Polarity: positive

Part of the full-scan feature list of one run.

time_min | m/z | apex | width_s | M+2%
6.58 | 272.936 | 6.4e3 | 2 | -
6.58 | 427.304 | 5.3e3 | 28 | -
6.58 | 499.230 | 3.8e3 | 7 | -
6.58 | 229.139 | 3.3e3 | 4 | -
6.58 | 537.189 | 3.1e3 | 9 | 18
6.58 | 397.295 | 2.9e3 | 8 | -
6.58 | 359.241 | 2.1e3 | 6 | -
6.59 | 521.215 | 9.3e3 | 8 | 8
6.59 | 354.283 | 3.0e3 | 25 | -
6.59 | 516.197 | 2.1e3 | 7 | -
6.59 | 281.158 | 2.6e3 | 2 | -
6.61 | 824.538 | 3.2e3 | 4 | -
6.62 | 251.632 | 8.2e3 | 5 | -
6.62 | 502.261 | 7.5e3 | 4 | -
6.62 | 273.917 | 3.5e3 | 11 | -
6.62 | 271.151 | 2.4e3 | 3 | -
6.62 | 486.293 | 1.0e4 | 4 | -
6.62 | 251.636 | 8.4e3 | 4 | -
6.62 | 459.218 | 7.0e3 | 5 | -
6.62 | 125.083 | 4.0e3 | 4 | -
6.62 | 560.224 | 2.2e3 | 4 | -
6.63 | 581.215 | 3.5e3 | 5 | -
6.63 | 359.237 | 2.1e3 | 4 | -
6.63 | 273.667 | 2.0e3 | 4 | -
6.63 | 508.377 | 7.0e3 | 3 | -
6.64 | 559.225 | 8.9e3 | 7 | -
6.64 | 506.359 | 7.5e3 | 4 | -
6.64 | 543.257 | 2.8e3 | 7 | -
6.64 | 482.234 | 2.6e3 | 4 | -
6.64 | 570.354 | 2.3e3 | 3 | -
6.64 | 293.662 | 7.0e3 | 4 | -
6.65 | 780.507 | 6.7e3 | 4 | -
6.65 | 440.411 | 9.6e3 | 3 | -
6.65 | 468.309 | 5.8e3 | 4 | -
6.65 | 610.274 | 4.9e3 | 8 | -
6.65 | 414.356 | 4.4e3 | 3 | -
6.65 | 273.914 | 3.4e3 | 2 | -
6.66 | 341.267 | 3.9e3 | 5 | -
6.66 | 257.979 | 2.7e3 | 5 | -
6.67 | 603.248 | 6.6e3 | 7 | -
6.67 | 272.933 | 6.3e3 | 26 | -
6.67 | 737.483 | 3.0e3 | 4 | -
6.67 | 736.481 | 8.5e3 | 4 | -
6.67 | 297.239 | 4.9e3 | 5 | -
6.68 | 217.104 | 5.8e3 | 16 | -
6.68 | 274.653 | 4.0e3 | 4 | -
6.68 | 766.529 | 3.2e3 | 7 | -
6.68 | 669.269 | 2.2e3 | 8 | -
6.69 | 511.353 | 5.5e3 | 3 | -
6.69 | 273.917 | 3.5e3 | 2 | -
6.69 | 368.350 | 2.0e3 | 3 | -
6.69 | 314.342 | 2.2e3 | 4 | -
6.70 | 713.292 | 2.2e3 | 8 | -
6.70 | 692.454 | 7.8e3 | 4 | 11
6.70 | 394.349 | 3.9e3 | 4 | -
6.70 | 647.278 | 2.8e3 | 8 | -
6.71 | 350.325 | 6.2e3 | 4 | -
6.71 | 722.504 | 6.2e3 | 6 | 15
6.71 | 343.223 | 4.3e3 | 4 | -
6.71 | 366.320 | 2.5e3 | 4 | -
6.71 | 311.275 | 2.3e3 | 3 | -
6.72 | 223.990 | 2.0e3 | 9 | -
6.73 | 228.229 | 3.5e3 | 2 | -
6.73 | 727.458 | 2.8e3 | 8 | -
6.73 | 684.435 | 2.2e3 | 7 | -
6.73 | 648.428 | 6.7e3 | 4 | 11
6.74 | 678.478 | 1.0e4 | 5 | 9
6.74 | 639.408 | 9.7e3 | 7 | -
6.74 | 648.435 | 7.0e3 | 3 | 10
6.74 | 785.371 | 6.9e3 | 6 | 15
6.74 | 786.370 | 2.5e3 | 4 | -
6.74 | 360.360 | 2.1e3 | 3 | -
6.74 | 452.313 | 8.7e3 | 5 | -
6.74 | 683.433 | 6.4e3 | 7 | -
6.74 | 478.389 | 2.1e3 | 2 | -
6.75 | 634.452 | 1.4e4 | 5 | 7
6.76 | 595.382 | 7.2e3 | 9 | -
6.76 | 443.251 | 3.7e3 | 31 | -
6.76 | 538.338 | 3.3e3 | 6 | -
6.76 | 257.975 | 2.8e3 | 6 | -
6.76 | 505.226 | 3.2e3 | 25 | -
6.77 | 604.406 | 5.7e3 | 4 | -
6.78 | 421.271 | 8.4e3 | 28 | -
6.78 | 546.401 | 1.4e4 | 6 | -
6.78 | 359.243 | 2.3e3 | 3 | -
6.79 | 551.356 | 5.1e3 | 9 | -
6.80 | 490.328 | 6.4e3 | 3 | -
6.80 | 547.405 | 3.6e3 | 4 | -
6.80 | 507.327 | 7.5e3 | 5 | -
6.80 | 790.554 | 3.0e3 | 18 | -
6.81 | 502.374 | 1.2e4 | 4 | -
6.81 | 226.157 | 3.5e3 | 4 | -
6.81 | 472.366 | 2.4e3 | 3 | -
6.81 | 458.347 | 7.4e3 | 5 | -
6.81 | 560.380 | 4.8e3 | 4 | -
6.81 | 414.317 | 2.5e3 | 6 | -
6.81 | 359.236 | 2.2e3 | 7 | -
6.82 | 463.302 | 1.0e4 | 5 | -
6.82 | 243.922 | 2.0e3 | 27 | -
6.83 | 397.295 | 2.8e3 | 5 | -
